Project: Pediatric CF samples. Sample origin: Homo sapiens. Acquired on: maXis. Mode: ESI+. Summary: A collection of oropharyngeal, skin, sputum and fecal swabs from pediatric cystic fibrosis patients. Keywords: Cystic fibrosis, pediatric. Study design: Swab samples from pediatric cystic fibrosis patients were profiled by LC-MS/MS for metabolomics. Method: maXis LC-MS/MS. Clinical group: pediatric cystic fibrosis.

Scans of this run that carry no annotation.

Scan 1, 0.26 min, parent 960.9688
moz = 203.0540 i = 0.10
moz = 274.9517 i = 0.06
moz = 305.0781 i = 0.10
moz = 365.1039 i = 1.00
moz = 366.1062 i = 0.19
moz = 381.0817 i = 0.24
moz = 382.0781 i = 0.06
moz = 485.0509 i = 0.08
moz = 527.1606 i = 0.21
moz = 689.1971 i = 0.09
moz = 731.0823 i = 0.06

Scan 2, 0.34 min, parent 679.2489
moz = 203.0547 i = 0.02
moz = 243.0964 i = 0.03
moz = 337.1042 i = 0.48
moz = 338.1093 i = 0.08
moz = 339.1125 i = 0.02
moz = 365.1348 i = 1.00
moz = 366.1385 i = 0.26
moz = 367.1347 i = 0.03

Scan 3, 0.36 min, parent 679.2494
moz = 337.1042 i = 0.62
moz = 338.1066 i = 0.13
moz = 365.1346 i = 1.00
moz = 366.1375 i = 0.22
moz = 367.1425 i = 0.03

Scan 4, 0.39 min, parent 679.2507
moz = 337.1027 i = 0.47
moz = 338.1067 i = 0.08
moz = 365.1358 i = 1.00
moz = 366.1392 i = 0.19
moz = 367.1441 i = 0.05

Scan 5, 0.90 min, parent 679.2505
moz = 337.1036 i = 0.50
moz = 338.1095 i = 0.06
moz = 365.1338 i = 1.00
moz = 366.1369 i = 0.25
moz = 367.1449 i = 0.04

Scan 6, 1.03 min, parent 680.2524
moz = 160.9834 i = 0.03
moz = 183.0959 i = 0.02
moz = 337.1024 i = 0.67
moz = 338.1071 i = 0.10
moz = 339.1086 i = 0.05
moz = 362.9746 i = 0.03
moz = 365.1328 i = 1.00
moz = 365.2150 i = 0.02
moz = 366.1402 i = 0.40
moz = 367.1395 i = 0.05
moz = 429.9344 i = 0.03
moz = 592.7869 i = 0.03

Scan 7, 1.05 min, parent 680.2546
moz = 309.0079 i = 0.02
moz = 335.2407 i = 0.02
moz = 337.1008 i = 0.44
moz = 338.1064 i = 0.17
moz = 365.1322 i = 1.00
moz = 365.3214 i = 0.02
moz = 366.1358 i = 0.25
moz = 367.1357 i = 0.04
moz = 608.8616 i = 0.03
moz = 630.9193 i = 0.02

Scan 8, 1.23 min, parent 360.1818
moz = 77.0395 i = 0.08
moz = 105.0342 i = 1.00
moz = 106.0315 i = 0.05
moz = 106.0506 i = 0.04
moz = 133.0355 i = 0.04
moz = 143.0496 i = 0.05
moz = 160.9936 i = 0.05
moz = 163.0745 i = 0.44
moz = 164.0740 i = 0.05
moz = 175.0241 i = 0.06
moz = 215.0770 i = 0.06
moz = 219.1384 i = 0.05
moz = 227.9301 i = 0.03
moz = 229.1673 i = 0.05
moz = 253.8171 i = 0.05
moz = 261.0378 i = 0.06
moz = 263.8660 i = 0.04
moz = 271.0926 i = 0.04
moz = 305.8443 i = 0.04
moz = 313.2143 i = 0.06
moz = 314.2030 i = 0.09
moz = 331.2140 i = 0.11
moz = 332.2156 i = 0.04
moz = 333.2492 i = 0.06
moz = 334.2575 i = 0.05
moz = 349.2257 i = 0.06

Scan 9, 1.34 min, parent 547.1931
moz = 143.1024 i = 0.05
moz = 149.0575 i = 0.06
moz = 157.0105 i = 0.05
moz = 167.9501 i = 0.07
moz = 226.9590 i = 0.07
moz = 233.0765 i = 0.13
moz = 250.9325 i = 0.06
moz = 289.0252 i = 0.09
moz = 299.0064 i = 0.06
moz = 337.1015 i = 1.00
moz = 338.1071 i = 0.18
moz = 339.1167 i = 0.04
moz = 370.9574 i = 0.05
moz = 371.9936 i = 0.04
moz = 385.8481 i = 0.05
moz = 400.9886 i = 0.06
moz = 402.7726 i = 0.05
moz = 433.8235 i = 0.08
moz = 508.0549 i = 0.07

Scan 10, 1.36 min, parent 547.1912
moz = 155.0220 i = 0.05
moz = 233.0737 i = 0.15
moz = 275.0795 i = 0.09
moz = 337.1031 i = 1.00
moz = 338.1043 i = 0.18
moz = 338.8393 i = 0.05
moz = 339.1071 i = 0.06
moz = 365.1239 i = 0.05
moz = 387.0735 i = 0.06
moz = 390.0632 i = 0.05
moz = 407.0650 i = 0.05
moz = 447.8017 i = 0.04
moz = 454.8987 i = 0.05
moz = 468.9342 i = 0.06
moz = 485.0042 i = 0.07

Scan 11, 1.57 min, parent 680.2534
moz = 183.1051 i = 0.02
moz = 202.0156 i = 0.02
moz = 243.1004 i = 0.02
moz = 337.1014 i = 0.43
moz = 338.1082 i = 0.04
moz = 339.1140 i = 0.02
moz = 365.1348 i = 1.00
moz = 366.1384 i = 0.19
moz = 367.1366 i = 0.06

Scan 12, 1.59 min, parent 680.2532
moz = 243.0995 i = 0.02
moz = 305.1348 i = 0.02
moz = 337.1033 i = 0.47
moz = 338.1024 i = 0.08
moz = 338.3103 i = 0.03
moz = 339.0024 i = 0.02
moz = 344.1438 i = 0.02
moz = 365.1352 i = 1.00
moz = 366.1004 i = 0.02
moz = 366.1387 i = 0.33
moz = 367.1353 i = 0.05
moz = 399.1113 i = 0.04
moz = 470.0521 i = 0.02
moz = 483.1061 i = 0.03
moz = 509.8896 i = 0.03
moz = 511.9470 i = 0.02
moz = 512.8456 i = 0.03
moz = 584.6500 i = 0.03
moz = 603.8403 i = 0.03
moz = 621.0142 i = 0.02
moz = 637.3493 i = 0.03
moz = 640.7929 i = 0.02
moz = 642.7443 i = 0.02
moz = 654.9704 i = 0.02
